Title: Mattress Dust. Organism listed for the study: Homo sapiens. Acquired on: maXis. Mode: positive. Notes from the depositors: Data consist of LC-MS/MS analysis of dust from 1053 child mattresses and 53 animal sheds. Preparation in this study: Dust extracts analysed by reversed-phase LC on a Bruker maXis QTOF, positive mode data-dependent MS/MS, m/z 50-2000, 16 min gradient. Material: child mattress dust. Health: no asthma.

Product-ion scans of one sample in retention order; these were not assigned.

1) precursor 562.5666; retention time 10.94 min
strong (>30%): 281.295 282.280 562.566
medium (5-30%): 253.266 283.282 310.313
weak (<5%): 171.137 227.201 254.257 279.283 309.329 311.313 485.378 560.544

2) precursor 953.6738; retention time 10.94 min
strong (>30%): 953.674
weak (<5%): 177.110 950.710

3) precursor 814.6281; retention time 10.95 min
strong (>30%): 227.203
medium (5-30%): 228.205 814.625
weak (<5%): 157.160

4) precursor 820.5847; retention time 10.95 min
strong (>30%): 820.584
weak (<5%): 227.201 228.204

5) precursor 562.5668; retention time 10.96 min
strong (>30%): 281.295 562.567
medium (5-30%): 253.264 282.282 283.284 309.324 310.311
weak (<5%): 227.198 254.265 284.284 311.311 324.334 559.428

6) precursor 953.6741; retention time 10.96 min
strong (>30%): 953.674
weak (<5%): 133.090 950.718 951.708

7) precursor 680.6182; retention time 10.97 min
strong (>30%): 307.264 311.294 680.616
medium (5-30%): 263.240 283.267 308.268 312.298 323.254 325.273
weak (<5%): 95.088 121.101 123.118 135.117 147.118 149.133 151.114 245.227 309.280 313.303 326.277 339.325 678.456 678.597

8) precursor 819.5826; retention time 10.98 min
strong (>30%): 819.581
medium (5-30%): 227.201
weak (<5%): 228.204 229.206 815.630 816.632

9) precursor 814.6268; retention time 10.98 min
strong (>30%): 227.202
medium (5-30%): 228.205 814.627
weak (<5%): 133.086 157.158 201.187

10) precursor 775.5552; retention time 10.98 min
strong (>30%): 775.556
medium (5-30%): 227.201
weak (<5%): 228.204 229.208 771.602 772.606

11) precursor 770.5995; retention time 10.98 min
strong (>30%): 227.202
medium (5-30%): 228.205 770.600
weak (<5%): 133.087

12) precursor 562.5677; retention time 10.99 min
strong (>30%): 281.296 562.568
medium (5-30%): 253.264 282.282 309.328 310.311
weak (<5%): 254.250 283.285 296.304 311.317 324.341 559.440

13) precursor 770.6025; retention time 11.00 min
strong (>30%): 227.203
medium (5-30%): 228.205 770.600
weak (<5%): 157.159

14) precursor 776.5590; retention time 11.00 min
strong (>30%): 776.559
weak (<5%): 227.201 228.205

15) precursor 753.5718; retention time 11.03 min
strong (>30%): 227.201
medium (5-30%): 228.204 282.279 308.295 310.309 445.398 473.430 474.433
weak (<5%): 164.130 446.403 471.414

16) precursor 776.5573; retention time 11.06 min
strong (>30%): 776.556
medium (5-30%): 133.087 177.112 306.277 308.295 310.310 469.402 471.415 473.432
weak (<5%): 164.129 175.102 184.074 185.151 227.201 229.205 309.297 773.608 774.627

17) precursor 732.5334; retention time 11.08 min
strong (>30%): 732.533
weak (<5%): 227.200 228.205

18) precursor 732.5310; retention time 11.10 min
strong (>30%): 732.531
weak (<5%): 227.201 228.204

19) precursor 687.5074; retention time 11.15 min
strong (>30%): 687.507
weak (<5%): 133.086 177.113 227.202 228.205 229.209 684.557

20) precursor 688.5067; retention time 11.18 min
strong (>30%): 687.504 688.506

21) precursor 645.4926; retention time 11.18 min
strong (>30%): 643.476 645.493

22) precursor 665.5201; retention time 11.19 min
strong (>30%): 227.201
medium (5-30%): 228.204 282.280 283.279 310.312 311.309 357.348 385.381 662.463 663.467
weak (<5%): 133.085 171.141 177.115 281.243 386.390 663.560

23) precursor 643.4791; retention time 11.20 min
strong (>30%): 643.480
weak (<5%): 133.087 227.201 228.204 229.207 443.299

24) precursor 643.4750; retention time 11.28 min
strong (>30%): 643.475
weak (<5%): 185.155 227.198 228.201 283.262 641.450

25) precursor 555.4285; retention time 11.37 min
strong (>30%): 555.428
weak (<5%): 227.202 228.205 229.207 355.247

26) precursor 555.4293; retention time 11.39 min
strong (>30%): 555.428
weak (<5%): 227.202 228.204 229.206 355.247

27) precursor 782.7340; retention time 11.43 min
strong (>30%): 310.311 473.431
medium (5-30%): 164.129 308.294 309.300 311.314 471.415 472.419 474.434 475.432 780.721 782.732
weak (<5%): 171.139 227.206 398.364 619.612

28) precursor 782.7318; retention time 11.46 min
strong (>30%): 310.311 473.432
medium (5-30%): 164.128 308.295 311.313 471.415 472.417 474.433 475.435 782.733
weak (<5%): 165.135 190.143 227.200 309.298 312.318 354.335 367.369 398.361 619.614 780.717

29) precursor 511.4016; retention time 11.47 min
strong (>30%): 511.401
weak (<5%): 227.201 228.204 229.206 311.219

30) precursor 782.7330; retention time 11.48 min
strong (>30%): 310.311 473.431 474.433
medium (5-30%): 164.129 308.295 309.299 311.314 471.415 472.421 780.715 782.733
weak (<5%): 165.133 227.200 312.317 398.361 475.437 476.431 619.607

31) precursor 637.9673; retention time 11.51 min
strong (>30%): 283.265 339.326
medium (5-30%): 115.112 117.090 173.152 175.134 185.134 227.200 231.195 255.233 284.265 309.278 310.280 311.295 340.328 371.238 429.283 634.947
weak (<5%): 133.087

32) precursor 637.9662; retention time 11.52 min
strong (>30%): 283.263 309.278
medium (5-30%): 115.113 117.091 133.083 173.153 175.131 177.113 185.135 227.200 255.234 282.280 284.266 310.292 310.304 311.296 339.326 371.240 634.445 635.432
weak (<5%): 340.330

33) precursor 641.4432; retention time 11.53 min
strong (>30%): 283.263 641.441
medium (5-30%): 284.267
weak (<5%): 173.154 255.233 311.297 339.324 340.331 639.435 639.923

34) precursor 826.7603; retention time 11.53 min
strong (>30%): 208.155 310.309 517.458
medium (5-30%): 227.202 308.296 309.295 311.313 398.364 442.394 515.441 516.447 518.458 519.461 619.605 824.542 824.740 825.047 826.762

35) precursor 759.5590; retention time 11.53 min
strong (>30%): 759.560
medium (5-30%): 133.094 228.203 757.487 757.541
weak (<5%): 184.073 227.200 758.002

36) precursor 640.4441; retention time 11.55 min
strong (>30%): 640.444
medium (5-30%): 173.153 283.263 284.266
weak (<5%): 115.111 199.168 227.202 231.187 255.232 309.277 310.282 311.294 369.265 485.339 637.515 637.595 638.471 638.602

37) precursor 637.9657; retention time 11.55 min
strong (>30%): 283.264 309.279
medium (5-30%): 115.111 117.091 173.154 177.114 227.201 281.245 284.266 310.280 311.298 485.339 634.918
weak (<5%): 175.131 185.135 228.201 231.195 369.264 371.236

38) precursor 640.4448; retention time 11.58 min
strong (>30%): 640.442
medium (5-30%): 173.155 283.263 284.266 309.278 310.281 637.599
weak (<5%): 227.197 285.264 311.289 638.595

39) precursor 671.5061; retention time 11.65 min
strong (>30%): 671.505
medium (5-30%): 669.463
weak (<5%): 227.202 228.203 283.263 669.959

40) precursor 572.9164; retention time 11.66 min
strong (>30%): 283.267 525.289 570.440

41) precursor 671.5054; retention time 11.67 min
strong (>30%): 671.505
weak (<5%): 228.204 283.257 669.463 669.966

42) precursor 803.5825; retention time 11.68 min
strong (>30%): 803.582
medium (5-30%): 255.232 801.534
weak (<5%): 186.157 227.198 256.233 802.044

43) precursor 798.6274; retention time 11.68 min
strong (>30%): 255.232
medium (5-30%): 133.088 177.115 185.153 186.158 199.170 227.201 256.235 798.627
weak (<5%): 171.137

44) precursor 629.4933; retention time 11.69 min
strong (>30%): 627.479 629.495
weak (<5%): 626.935

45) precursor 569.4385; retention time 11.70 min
strong (>30%): 569.439
medium (5-30%): 199.170
weak (<5%): 200.172 383.325 567.385

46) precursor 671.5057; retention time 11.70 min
strong (>30%): 669.464 671.506
medium (5-30%): 669.965
weak (<5%): 228.200 305.247

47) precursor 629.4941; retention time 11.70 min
strong (>30%): 627.479 629.495
weak (<5%): 626.912

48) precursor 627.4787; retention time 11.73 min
strong (>30%): 627.479
weak (<5%): 227.201

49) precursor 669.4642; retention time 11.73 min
strong (>30%): 669.464
medium (5-30%): 173.157 227.200 283.263 667.511 667.608
weak (<5%): 177.113 228.204 311.290 667.448

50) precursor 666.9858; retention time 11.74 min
strong (>30%): 173.154 227.200 283.262 309.279 310.282 371.238 663.462
medium (5-30%): 231.195 233.172 311.295 355.373 665.084

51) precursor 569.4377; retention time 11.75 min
strong (>30%): 569.437
weak (<5%): 177.116 199.170 567.886
